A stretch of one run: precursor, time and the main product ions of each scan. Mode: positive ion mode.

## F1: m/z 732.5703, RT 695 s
134.9811	490
236.1504	999
456.3685	250
472.3585	545
473.3640	286
474.3720	984
475.3867	327
498.3862	724
644.4803	310
732.5771	439

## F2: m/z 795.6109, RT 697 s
123.1261	85
160.0306	99
195.1212	92
446.3138	80
515.3677	176
531.0514	81
536.4564	89
602.5719	84
713.5691	81
795.6057	999

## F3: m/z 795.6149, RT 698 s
195.1018	449
513.3395	151
515.3694	151
601.4815	239
601.5243	131
617.0598	104
624.4977	108
723.6034	110
793.4777	206
795.6122	999

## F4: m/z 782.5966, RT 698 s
184.0728	828
185.0788	218
195.0205	195
290.0995	199
415.2589	272
695.5196	999
696.5134	372
697.5140	201
708.5533	387
739.4009	207

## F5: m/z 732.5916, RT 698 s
95.0950	276
236.1516	999
470.3501	379
472.3789	426
474.3452	624
474.3770	794
480.3513	356
480.3786	459
498.3727	809
732.5903	519

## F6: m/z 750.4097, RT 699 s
474.3764	136
709.3600	999
709.4506	462
710.3771	446
710.4133	403
711.3629	489
711.4534	223
712.3860	283
734.5505	233
734.5974	435

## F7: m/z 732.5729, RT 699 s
144.1080	360
236.1608	669
456.3972	373
472.3756	398
474.3815	775
474.4208	529
480.3753	365
498.4047	999
644.5043	313
732.5748	756

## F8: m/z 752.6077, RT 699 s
474.3539	136
709.3817	999
710.3873	608
711.3552	451
711.3944	568
712.3928	280
734.5846	203
735.6147	146
750.5866	178
750.6583	88

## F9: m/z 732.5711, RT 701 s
162.1102	307
236.1467	999
470.3416	475
472.3535	382
472.3739	382
474.3786	999
498.3788	712
645.5201	435
729.5046	311
732.5728	586

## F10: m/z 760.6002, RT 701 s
236.1470	105
480.3652	87
498.3754	735
499.3782	389
500.3759	97
671.5239	389
672.5191	161
684.5532	70
758.5742	164
760.5985	999

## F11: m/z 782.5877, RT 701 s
184.0695	654
195.0010	343
445.3376	190
499.3707	190
525.3618	157
693.4801	187
695.5079	999
696.5074	490
708.5530	363
709.5269	153

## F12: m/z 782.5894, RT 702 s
184.0759	999
195.0058	272
343.2520	203
344.2664	224
695.5121	609
696.5264	295
708.5625	343
713.5286	207
739.4512	218
782.5958	647

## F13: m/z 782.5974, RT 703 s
142.1158	165
184.0652	163
195.0032	217
415.2854	147
428.3281	157
444.3542	139
575.5149	141
695.5096	999
696.4835	195
696.5286	670

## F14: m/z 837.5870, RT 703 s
195.1212	187
215.0509	116
514.3663	125
564.9597	120
597.5211	130
749.4812	116
769.5759	999
770.5742	299
771.5909	147
821.5329	194

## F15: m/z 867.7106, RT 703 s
138.1344	153
291.2029	149
383.2653	140
619.4644	294
796.6089	173
798.5969	140
798.6450	188
865.6509	140
865.9005	132
867.7019	999

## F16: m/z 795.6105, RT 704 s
126.1420	252
155.1174	263
195.1024	957
491.3653	244
493.4011	256
513.3487	342
514.3746	334
515.3630	999
516.3889	325
602.5397	267

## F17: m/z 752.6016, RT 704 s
111.0802	159
195.0017	178
474.3784	377
709.3700	451
710.3796	233
711.3534	227
734.5602	999
735.5883	507
750.6033	477
752.6053	223

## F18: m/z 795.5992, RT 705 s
195.1025	177
491.3650	73
493.3895	108
513.3436	136
515.3635	146
515.4032	116
601.5422	63
793.4794	72
793.5229	101
795.6000	999

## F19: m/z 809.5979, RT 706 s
195.0065	162
301.2181	126
527.3624	177
531.3334	149
553.3473	497
603.0450	155
744.5867	152
763.3583	134
804.5896	177
809.6057	999

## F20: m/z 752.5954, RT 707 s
236.1647	208
456.3691	222
474.3840	384
475.3746	268
669.4930	316
734.5755	999
734.6204	707
735.5864	349
750.6169	542
750.6773	257

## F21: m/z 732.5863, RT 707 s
236.1598	292
472.3471	335
474.3582	999
474.4068	640
480.3595	335
498.3445	348
498.4176	219
643.4679	219
643.5198	225
732.5797	554

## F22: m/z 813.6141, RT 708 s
109.1143	118
207.1194	136
211.1093	179
507.3786	122
517.3408	122
531.3844	257
533.3408	157
655.4151	165
811.5251	163
813.6191	999

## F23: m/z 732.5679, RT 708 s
236.1504	999
470.3492	360
472.3557	689
472.3935	354
474.3672	662
498.3665	897
498.4037	692
643.5024	559
645.4604	396
730.5527	351

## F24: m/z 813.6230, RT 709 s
125.1007	164
139.1167	105
200.9824	98
205.1982	130
211.1073	115
227.1291	110
531.3546	193
809.5446	139
811.6072	258
813.6180	999

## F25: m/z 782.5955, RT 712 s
184.0657	999
185.0932	163
195.0130	163
695.5234	761
696.5039	320
696.5424	285
697.5297	312
698.5153	190
708.5403	224
782.5909	492

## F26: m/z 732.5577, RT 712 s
162.1188	242
236.1496	960
456.3594	406
470.3427	265
472.3675	795
474.3885	999
496.3609	390
498.3106	253
498.3882	722
643.4850	326

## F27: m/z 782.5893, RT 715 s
184.0749	607
195.0088	216
336.9856	152
433.2773	322
695.4838	323
695.5286	999
696.5143	338
697.5190	262
708.5613	203
782.5985	591

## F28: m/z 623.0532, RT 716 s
227.9325	188
312.9500	181
393.9678	161
394.0026	224
413.9922	176
477.9757	217
505.3215	154
540.0088	999
558.0452	177
621.3668	188

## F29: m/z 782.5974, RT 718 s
181.0608	180
184.0748	751
434.2904	175
434.3250	159
695.5151	807
696.5223	999
711.5266	168
712.5421	183
739.5968	166
762.0054	154

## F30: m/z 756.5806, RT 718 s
236.1515	300
453.2452	229
498.3793	999
669.5101	491
670.5029	234
671.5232	966
672.5231	454
684.5459	287
735.5934	562
756.5815	358

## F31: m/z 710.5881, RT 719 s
134.9799	224
236.1516	269
447.3060	251
447.3589	220
472.3791	587
474.3894	607
475.3830	302
499.3763	287
708.5726	502
710.5980	999

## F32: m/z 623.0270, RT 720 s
200.9829	224
254.9280	201
415.9830	356
476.0019	283
478.0009	443
478.9921	283
539.9905	591
540.9842	383
558.0098	251
623.0251	999

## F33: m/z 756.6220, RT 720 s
184.0797	278
236.1583	375
474.3991	247
480.3655	204
498.3660	999
669.5005	200
671.5339	948
672.5056	299
684.5372	222
734.6079	225

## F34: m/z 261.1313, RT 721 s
115.9718	71
143.9593	87
161.1211	51
164.1046	61
177.1408	138
187.1270	87
217.1621	54
230.8466	97
250.0253	46
261.1292	999

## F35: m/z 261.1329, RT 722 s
115.9675	749
121.0765	783
123.0483	647
133.0669	999
151.0731	760
192.8739	613
213.0196	386
217.1199	965
221.1557	545
233.1600	863

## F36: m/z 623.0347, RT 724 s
175.0296	317
204.9859	340
245.1090	320
331.9470	304
333.9406	427
393.9728	362
475.9960	323
477.9928	995
540.0087	999
557.9921	411

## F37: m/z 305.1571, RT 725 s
205.1332	553
212.9379	287
213.0515	999
239.0285	680
303.1001	648

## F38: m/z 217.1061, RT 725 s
131.0835	39
160.0874	64
161.1163	63
175.0970	123
189.1153	98
215.1653	156
217.1057	999

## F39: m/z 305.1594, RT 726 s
180.9582	54
191.0396	104
212.2460	80
249.1932	60
279.2054	35
303.1328	80
305.1584	999

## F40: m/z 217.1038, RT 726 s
163.1018	145
186.1243	105
215.1015	83
217.0999	999

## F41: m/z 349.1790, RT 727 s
215.0446	70
252.1454	110
254.2583	81
295.1671	113
349.1838	999

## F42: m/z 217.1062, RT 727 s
107.0855	128
136.1064	178
172.1144	60
176.1273	115
177.1111	71
217.1035	999

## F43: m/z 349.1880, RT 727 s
129.9955	80
251.0109	89
261.1436	104
292.9310	104
305.9267	62
347.1233	117
347.1826	299
349.1834	999

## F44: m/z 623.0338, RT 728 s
290.9161	427
393.9696	244
413.9620	242
414.9886	229
475.9942	332
540.0068	999
540.0771	244
541.0002	400
558.0093	397
621.4447	235

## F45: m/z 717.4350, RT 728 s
124.9419	999
216.9216	408
437.1843	579
437.2231	458
461.2179	449
511.1502	424
599.5055	807
621.4727	782
715.4421	474
715.5427	633

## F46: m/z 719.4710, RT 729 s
120.9620	242
124.9315	230
142.9438	335
437.1828	400
461.1885	432
600.4940	329
621.5045	252
717.4292	901
717.4589	999
717.5165	316

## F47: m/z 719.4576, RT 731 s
120.9640	308
124.9444	270
142.9442	252
437.2069	579
461.1898	406
577.4960	332
599.4838	374
621.4781	439
622.4559	302
717.4222	999

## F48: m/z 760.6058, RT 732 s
184.0817	129
236.1535	326
480.3610	195
480.4170	77
498.3754	966
499.3804	273
575.4946	81
671.5134	119
758.5848	96
760.5981	999

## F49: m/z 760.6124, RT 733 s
123.1188	54
144.1029	58
184.0738	198
236.1486	371
480.3787	203
498.3837	999
499.3806	220
671.5334	116
672.5338	66
760.6136	824

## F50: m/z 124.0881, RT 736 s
107.0486	100
109.0505	100
122.0900	123
122.1314	139
124.0848	999

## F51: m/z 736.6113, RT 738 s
236.1481	293
472.3368	173
472.3701	178
474.3709	499
475.3793	142
480.3772	135
498.3723	413
499.3698	135
734.5928	592
736.6073	999

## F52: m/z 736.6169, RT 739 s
236.1386	425
236.1577	310
237.1411	138
472.3511	176
474.3656	690
475.3694	280
480.3642	207
498.3663	345
499.3772	155
734.5804	999

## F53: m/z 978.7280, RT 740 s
96.0459	117
132.0365	107
132.0663	999
133.0727	110
230.0372	142
359.0057	52
400.2368	61
686.7874	43
696.5782	49
707.5746	41

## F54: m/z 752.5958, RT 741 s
173.1314	162
217.9363	145
236.1271	202
236.1508	163
474.3923	527
494.3688	150
734.5923	999
735.5662	251
735.6446	311
750.5916	262

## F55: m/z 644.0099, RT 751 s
196.9279	683
214.9194	683
308.9005	736
318.7864	691
332.8463	706
423.7231	999
501.7522	751
506.7315	646
533.8446	616
540.0894	713

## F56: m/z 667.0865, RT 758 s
540.0209	57
621.8922	45
622.0054	999
622.1571	94
622.9981	126
623.0371	119
624.0182	54

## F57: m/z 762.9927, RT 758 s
602.0128	441
602.0688	539
622.0037	362
677.9337	434
677.9752	999
678.0480	494
678.9346	337
695.9312	381
721.9678	586
740.0045	473

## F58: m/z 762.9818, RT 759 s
540.0127	165
541.0255	161
602.0187	226
675.9796	180
677.9684	999
695.9758	818
696.9736	163
701.9523	161
721.9528	799
739.9642	223

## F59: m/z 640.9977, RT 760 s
172.8607	633
356.9837	696
390.7491	740
483.9883	633
494.7559	714
592.6990	740
600.0744	812
602.0261	919
602.0756	919
622.0266	999

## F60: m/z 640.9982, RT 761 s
242.7652	268
297.9051	279
414.8772	293
436.9863	258
476.1597	342
485.3304	282
485.7763	300
540.0997	279
597.6283	272
602.0272	999

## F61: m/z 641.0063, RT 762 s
240.0199	975
305.9054	877
350.8409	901
359.2829	877
550.6389	889
602.0398	975
602.0684	926
602.9777	938
622.0010	999
623.0697	938

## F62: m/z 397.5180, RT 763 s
113.9628	357
115.9615	999
131.9779	181
133.9730	627
151.9797	175
289.9458	225
291.9304	177
298.9731	393
373.9561	344
391.9749	283

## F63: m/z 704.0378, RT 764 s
202.8951	169
230.9116	190
316.8298	187
587.7582	247
601.9995	309
604.5803	175
622.0147	220
643.8625	177
643.9893	999
645.0146	192

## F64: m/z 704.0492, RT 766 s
177.9852	123
232.9450	131
551.3335	133
602.0132	143
644.0112	999
644.1519	158
644.2211	146
644.9621	185
645.0041	331
646.2093	154

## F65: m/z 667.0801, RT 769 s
478.0099	52
539.9989	95
621.8973	105
621.9282	107
622.0388	999
623.0511	154

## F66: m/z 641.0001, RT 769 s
188.0980	601
310.9500	436
344.8052	409
362.9618	513
445.8256	430
520.7388	502
601.9337	999
602.0199	982
603.0540	756
638.9574	558

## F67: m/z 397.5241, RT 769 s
115.9339	438
115.9628	999
133.9693	698
226.9894	244
277.9792	429
298.9669	267
316.9723	253
326.9753	228
328.8933	227
336.9822	211

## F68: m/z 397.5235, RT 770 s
115.9615	999
133.9756	350
186.9689	173
298.9699	216
298.9964	130
316.9911	235
319.0006	193
337.9930	148
338.9772	131
347.0157	129

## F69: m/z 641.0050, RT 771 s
248.9831	209
338.0013	276
517.4669	269
522.9793	185
555.7903	178
582.0030	193
601.9733	145
602.0431	999
603.1069	255
623.0045	200

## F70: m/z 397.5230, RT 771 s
113.9626	246
115.9578	999
131.9681	155
131.9932	146
133.9693	441
287.9465	175
327.9492	152
336.9839	145
352.9373	142
357.9670	147

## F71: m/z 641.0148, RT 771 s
183.0464	375
451.7218	435
509.7450	357
539.9963	289
561.7243	385
579.6868	335
582.0982	321
602.0335	999
602.0905	467
603.0515	289

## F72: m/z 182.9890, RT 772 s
96.9500	100
97.9713	999
113.9708	429
115.9612	136
117.0047	119
118.9459	184
131.9665	149
131.9848	171
141.9609	231
159.9767	149

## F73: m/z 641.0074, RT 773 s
320.9957	204
328.0169	285
423.9272	187
465.0374	165
555.8607	184
602.0344	999
603.0243	193
620.6481	270
622.0231	171
632.6182	211

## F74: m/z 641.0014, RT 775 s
437.8532	277
512.7418	288
530.1851	277
581.9990	335
601.9626	380
602.0305	999
602.0692	612
603.0286	277
604.0801	280
622.0242	712

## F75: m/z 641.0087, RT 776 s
332.9771	369
426.7988	470
443.2648	589
469.0652	428
494.6731	589
539.9523	387
578.4193	458
601.9396	684
601.9862	999
602.0396	934

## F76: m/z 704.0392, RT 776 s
336.7986	112
563.6910	84
596.6750	95
601.9948	136
602.0311	156
618.7546	91
622.0201	212
644.0231	999
645.0068	163
647.5829	125

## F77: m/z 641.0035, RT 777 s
118.9811	265
125.9930	307
320.6876	310
342.8398	227
469.1790	265
541.9962	231
542.0328	291
601.9978	999
627.9315	257
638.4983	254

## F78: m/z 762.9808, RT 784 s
520.0032	195
539.9986	232
602.0287	393
622.0472	246
677.9278	889
677.9670	999
695.9960	330
705.9811	287
721.9791	411
739.9680	188

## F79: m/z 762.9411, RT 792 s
514.6580	158
677.9228	264
677.9850	295
694.0171	155
695.8900	153
695.9938	321
721.9154	533
721.9755	999
739.9209	375
739.9843	194

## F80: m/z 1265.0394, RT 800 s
617.5497	95
622.0037	143
643.9204	165
644.0012	999
644.0606	308
644.9808	149
645.0227	91
1080.4863	101
1098.5560	161
1132.2026	62

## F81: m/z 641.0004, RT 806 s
145.0360	256
433.8226	164
456.8957	180
516.7670	360
593.0318	190
594.0885	197
602.0206	884
603.0123	999
619.9592	187
637.9292	262

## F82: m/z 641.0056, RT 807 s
227.9640	112
328.9973	206
428.7451	118
455.9866	86
542.9712	91
556.9198	113
602.0260	999
602.1248	124
602.1926	125
603.0146	196

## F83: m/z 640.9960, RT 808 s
375.9522	230
392.8820	206
445.8025	157
460.9802	161
601.9736	489
602.0158	728
602.0668	999
602.1900	133
603.0140	240
603.0740	323

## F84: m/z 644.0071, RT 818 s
248.9386	320
261.9458	276
270.9955	393
331.0042	336
359.8093	393
538.0025	346
540.0161	306
601.9856	749
602.0250	999
617.9725	349

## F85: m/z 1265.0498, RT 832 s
348.9484	90
508.7218	95
563.8436	151
644.0172	999
645.0176	292
645.0867	155
684.6617	139
703.5789	103
824.5067	95
1066.4976	139

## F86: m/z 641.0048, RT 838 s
401.0082	195
414.1530	206
540.0024	174
581.9573	195
602.0320	999
602.1506	280
603.0338	165
604.0590	202
621.9838	158
622.0674	181

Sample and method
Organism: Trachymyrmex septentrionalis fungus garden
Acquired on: maXis
Preparation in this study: Fungus garden extracted with DCM:MeOH 2:1; UPLC on Kinetex 1.7 um C18 column (50x2.1 mm) with maXis Q-TOF (Bruker) ESI MS/MS.
Run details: extract: DCM:MeOH 2:1; method: C18 UHPLC, maXis Q-TOF ESI; material: fungus garden
Data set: 20180213 NSF FGA metadata MassIVE
Accession: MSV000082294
